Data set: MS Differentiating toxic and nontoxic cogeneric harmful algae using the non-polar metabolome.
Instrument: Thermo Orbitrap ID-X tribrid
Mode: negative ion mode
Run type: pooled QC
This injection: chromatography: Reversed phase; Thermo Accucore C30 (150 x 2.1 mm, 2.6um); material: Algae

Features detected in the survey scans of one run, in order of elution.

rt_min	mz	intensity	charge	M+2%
4.84	842.555	1.1e5	1	-
4.84	844.571	1.0e5	1	-
4.84	242.987	9.3e4	-	-
4.85	791.652	3.6e5	1	18
4.85	702.500	2.8e5	-	-
4.85	637.461	1.8e5	1	-
4.85	591.471	1.2e5	1	-
4.86	248.961	4.1e5	-	-
4.86	212.911	8.7e4	-	-
4.87	1035.643	1.6e5	1	33
4.87	771.484	1.5e5	1	-
4.87	677.515	1.2e5	1	-
4.88	226.995	1.1e5	-	-
4.88	825.565	9.5e4	1	-
4.88	903.582	3.1e5	1	-
4.88	729.531	1.4e5	1	-
4.89	847.561	8.9e4	-	-
4.89	829.543	8.7e4	1	-
4.90	341.004	1.5e5	-	-
4.90	1227.264	1.0e5	1	80
4.90	368.999	9.3e4	-	-
4.91	1013.550	1.3e5	-	-
4.92	750.529	1.9e5	1	-
4.92	423.007	1.3e5	-	-
4.92	775.508	9.3e4	-	-
4.92	351.008	8.8e4	-	-
4.93	692.508	2.0e5	1	-
4.94	624.520	3.2e5	1	-
4.94	159.975	1.7e5	-	-
4.94	308.998	1.3e5	-	-
4.94	455.014	1.2e5	-	-
4.94	1014.553	1.1e5	1	-
4.95	204.989	1.1e5	-	-
4.95	241.011	9.9e4	-	-
4.95	1107.703	9.2e4	1	-
4.95	300.992	8.8e4	-	-
4.95	614.492	8.5e4	-	-
4.96	223.029	1.3e5	-	-
4.96	313.079	1.2e5	-	-
4.96	1201.943	1.1e5	1	-
4.96	433.012	9.6e4	-	-
4.96	810.276	9.0e4	-	-
4.97	652.484	2.8e5	1	-
4.97	721.468	2.5e5	1	-
4.97	239.060	2.1e5	-	-
4.97	345.104	2.1e5	-	-
4.97	627.464	1.3e5	1	-
4.98	870.548	2.9e5	1	18
4.99	992.635	1.4e5	1	-
5.00	299.099	3.3e5	-	-
5.00	699.476	1.4e5	1	-
5.00	923.525	1.2e5	-	-
5.00	637.461	8.8e4	-	-
5.00	700.492	8.7e4	-	-
5.01	727.496	4.3e5	-	-
5.01	855.537	3.5e5	1	-
5.01	580.494	3.3e5	1	-
5.01	649.614	1.6e5	1	-
5.01	823.483	1.3e5	1	-
5.01	768.480	1.1e5	-	-
5.01	709.505	1.1e5	-	-
5.01	938.536	1.0e5	-	-
5.01	451.002	9.7e4	-	-
5.01	250.995	8.8e4	-	-
5.01	991.631	2.0e5	-	-
5.01	752.516	1.4e5	-	-
5.01	719.656	1.2e5	-	-
5.01	955.667	1.1e5	-	-
5.03	753.512	5.2e5	1	12
5.03	1000.537	1.6e5	1	-
5.03	663.630	1.3e5	-	-
5.03	563.504	1.2e5	1	-
5.04	728.500	2.0e5	1	-
5.04	726.500	1.3e5	-	-
5.04	956.671	8.8e4	-	-
5.05	621.582	3.3e5	-	-
5.05	487.020	1.2e5	-	-
5.05	739.516	9.9e4	1	-
5.05	795.484	9.2e4	-	-
5.06	591.572	5.6e5	1	9
5.06	999.535	2.1e5	-	-
5.06	716.524	1.7e5	1	-
5.06	659.489	1.5e5	-	-
5.06	606.510	1.2e5	-	-
5.06	1013.550	1.1e5	-	-
5.06	440.998	8.8e4	-	-
5.07	702.500	5.2e5	-	-
5.07	771.484	3.7e5	1	-
5.07	799.558	1.4e5	1	-
5.07	1301.974	1.3e5	1	40
5.07	814.561	1.2e5	1	-
5.07	1014.553	1.1e5	-	-
5.07	773.467	8.6e4	1	-
5.08	635.598	1.9e5	1	-
5.08	655.515	1.2e5	-	-
5.08	921.575	1.1e5	1	-
5.09	677.584	1.9e5	1	-
5.09	1005.683	1.6e5	1	27
5.09	605.587	1.2e5	-	-
5.09	818.592	1.1e5	-	-
5.10	988.710	1.2e5	1	-
5.11	809.579	2.8e5	1	-
5.11	801.565	2.8e5	-	-
5.12	1287.269	4.4e5	1	-
5.12	1163.264	2.7e5	1	-
5.12	703.599	2.3e5	1	-
5.12	241.057	2.0e5	-	-
5.12	314.078	1.6e5	-	-
5.12	387.097	1.3e5	-	-
5.12	1190.281	1.1e5	1	104
5.13	165.041	4.0e5	-	-
5.13	1200.289	1.7e5	1	61
5.13	1199.288	1.4e5	-	-
5.13	192.989	1.2e5	-	-
5.13	224.028	1.2e5	-	-
5.13	297.047	1.1e5	-	-
5.13	240.060	2.5e5	-	-
5.13	355.019	1.5e5	-	-
5.13	351.008	1.1e5	-	-
5.13	802.569	8.8e4	-	-
5.14	844.607	1.5e5	1	-
5.14	291.008	1.4e5	-	-
5.14	337.029	1.1e5	-	-
5.15	779.652	2.1e5	1	-
5.15	259.002	1.5e5	-	-
5.15	276.992	1.1e5	-	-
5.15	465.018	1.0e5	-	-
5.15	240.063	9.9e4	-	-
5.16	537.018	1.0e5	-	-
5.17	1080.698	1.3e5	1	-
5.18	805.668	2.6e5	1	15
5.18	660.488	2.3e5	1	-
5.18	729.512	2.0e5	1	-
5.18	273.017	9.3e4	-	-
5.19	323.013	1.3e5	-	-
5.19	774.465	1.0e5	-	-
5.19	419.032	1.0e5	-	-
5.19	417.017	8.6e4	-	-
5.20	785.566	3.8e5	1	14
5.20	1227.670	3.4e5	1	31
5.20	653.480	2.7e5	1	-
5.20	613.331	1.4e5	2	-
5.21	695.503	2.2e5	1	-
5.21	627.464	1.8e5	1	-
5.22	853.554	1.4e5	1	-
5.22	753.555	8.7e4	-	-
5.23	584.525	3.8e5	1	-
5.23	649.513	3.6e5	1	-
5.23	642.531	3.1e5	1	-
5.23	749.534	2.1e5	1	-
5.23	592.575	2.0e5	-	-
5.23	993.646	1.4e5	1	-
5.23	1086.648	1.4e5	1	-
5.23	800.553	1.0e5	-	-
5.23	951.591	1.0e5	-	-
5.23	686.503	9.3e4	1	-
5.24	1018.661	4.9e5	1	22
5.24	571.497	1.7e5	1	34
5.24	639.484	1.2e5	-	-
5.24	940.645	1.1e5	-	-
5.24	844.571	9.1e4	-	-
5.24	507.479	8.7e4	-	-
5.25	1066.655	5.2e5	1	25
5.25	635.489	5.2e5	1	-
5.25	1253.974	4.9e5	1	47
5.25	665.500	4.9e5	1	-
5.25	719.656	1.5e5	-	-
5.25	638.536	9.5e4	-	-
5.25	537.490	9.1e4	-	-
5.25	1226.985	9.0e4	-	-
5.26	1279.973	2.2e5	1	39
5.26	1490.058	2.0e5	1	-
5.26	983.540	1.5e5	1	-
5.26	1252.977	1.3e5	-	-
5.26	1325.308	9.7e4	1	-
5.26	658.518	1.9e5	1	-
5.26	635.598	1.4e5	1	-
5.26	829.588	1.1e5	-	-
5.26	855.636	1.1e5	-	-
5.26	667.515	1.0e5	-	-
5.27	826.569	5.4e5	1	20
5.27	1859.204	1.5e5	1	105
5.27	1115.609	1.3e5	1	43
5.27	1626.109	1.1e5	1	83
5.28	736.535	2.9e5	1	-
5.28	1684.083	1.5e5	1	60
5.28	764.581	1.5e5	1	-
5.28	746.487	1.3e5	-	-
5.28	970.523	1.1e5	-	-
5.28	1177.725	8.7e4	1	-
5.29	1577.080	3.0e5	1	90
5.29	782.525	1.9e5	1	-
5.29	1542.023	1.4e5	1	-
5.29	997.518	9.5e4	1	-
5.30	1132.826	1.4e5	1	-
5.30	1699.095	1.2e5	1	-
5.31	971.521	1.9e5	-	-
5.31	1570.037	1.9e5	1	67
5.31	173.436	1.8e5	-	-
5.31	1836.062	1.8e5	1	-
